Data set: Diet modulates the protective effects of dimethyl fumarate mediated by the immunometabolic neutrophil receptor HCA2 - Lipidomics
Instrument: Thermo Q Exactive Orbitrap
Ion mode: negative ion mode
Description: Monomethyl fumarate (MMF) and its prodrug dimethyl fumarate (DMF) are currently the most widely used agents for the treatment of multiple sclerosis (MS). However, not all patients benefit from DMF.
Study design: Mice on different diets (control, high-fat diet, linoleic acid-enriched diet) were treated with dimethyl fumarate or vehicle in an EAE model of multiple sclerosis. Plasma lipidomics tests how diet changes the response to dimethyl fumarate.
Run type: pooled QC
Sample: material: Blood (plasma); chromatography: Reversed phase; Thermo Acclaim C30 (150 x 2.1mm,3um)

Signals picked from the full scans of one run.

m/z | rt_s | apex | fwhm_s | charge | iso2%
532.020 | 2204 | 8.2e4 | 12 | - | -
1302.766 | 2204 | 7.7e4 | 10 | - | -
1378.745 | 2204 | 7.6e4 | 9 | - | -
1296.803 | 2204 | 7.5e4 | 12 | - | -
868.848 | 2204 | 7.2e4 | 10 | - | -
929.334 | 2204 | 6.9e4 | 10 | - | -
1228.813 | 2204 | 6.5e4 | 9 | - | -
1174.789 | 2204 | 6.3e4 | 12 | - | -
1160.829 | 2204 | 5.9e4 | 16 | - | -
1238.769 | 2204 | 5.7e4 | 12 | - | -
1324.767 | 2204 | 4.9e4 | 10 | - | -
606.039 | 2204 | 4.4e4 | 9 | - | -
736.829 | 2204 | 3.6e4 | 14 | - | -
902.838 | 2206 | 9.2e4 | 14 | - | -
1038.814 | 2206 | 8.4e4 | 13 | - | -
848.866 | 2206 | 6.9e4 | 10 | - | -
804.817 | 2206 | 4.9e4 | 14 | - | -
682.858 | 2206 | 4.1e4 | 40 | - | -
600.855 | 2206 | 3.9e4 | 26 | - | -
398.951 | 2206 | 3.7e4 | 20 | - | -
762.851 | 2209 | 2.3e5 | 5 | - | -
830.839 | 2209 | 2.3e5 | 5 | - | -
694.863 | 2209 | 2.2e5 | 5 | - | -
898.826 | 2209 | 2.0e5 | 5 | - | -
626.875 | 2209 | 2.0e5 | 5 | - | -
558.888 | 2209 | 1.4e5 | 5 | - | -
766.862 | 2209 | 1.1e5 | 15 | - | -
834.850 | 2209 | 1.0e5 | 15 | - | -
844.854 | 2209 | 9.9e4 | 5 | - | -
912.842 | 2209 | 9.6e4 | 5 | - | -
970.826 | 2209 | 7.4e4 | 18 | - | -
782.915 | 2209 | 5.1e4 | 12 | - | -
967.817 | 2209 | 4.3e4 | 6 | - | -
712.890 | 2209 | 4.3e4 | 9 | - | -
698.875 | 2211 | 9.8e4 | 13 | - | -
630.887 | 2211 | 8.4e4 | 17 | - | -
498.786 | 2211 | 4.5e4 | 11 | - | -
984.843 | 2211 | 3.8e4 | 9 | - | -
514.801 | 2211 | 3.5e4 | 11 | - | -
547.959 | 2214 | 3.1e4 | 17 | - | -
469.782 | 2215 | 9.1e4 | 21 | - | -
483.798 | 2215 | 7.6e4 | 10 | - | -
465.788 | 2215 | 4.4e4 | 8 | - | -
718.859 | 2215 | 3.6e4 | 15 | - | -
650.872 | 2217 | 4.2e4 | 19 | - | -
578.872 | 2217 | 3.3e4 | 19 | - | -
469.784 | 2227 | 8.3e4 | 6 | - | -
483.800 | 2227 | 7.1e4 | 6 | - | -
500.787 | 2227 | 4.4e4 | 6 | - | -
498.787 | 2227 | 3.9e4 | 6 | - | -
352.855 | 2227 | 3.8e4 | 6 | - | -
469.784 | 2260 | 4.4e4 | 13 | - | -
469.783 | 2273 | 6.7e4 | 10 | - | -
483.799 | 2273 | 6.6e4 | 10 | - | -
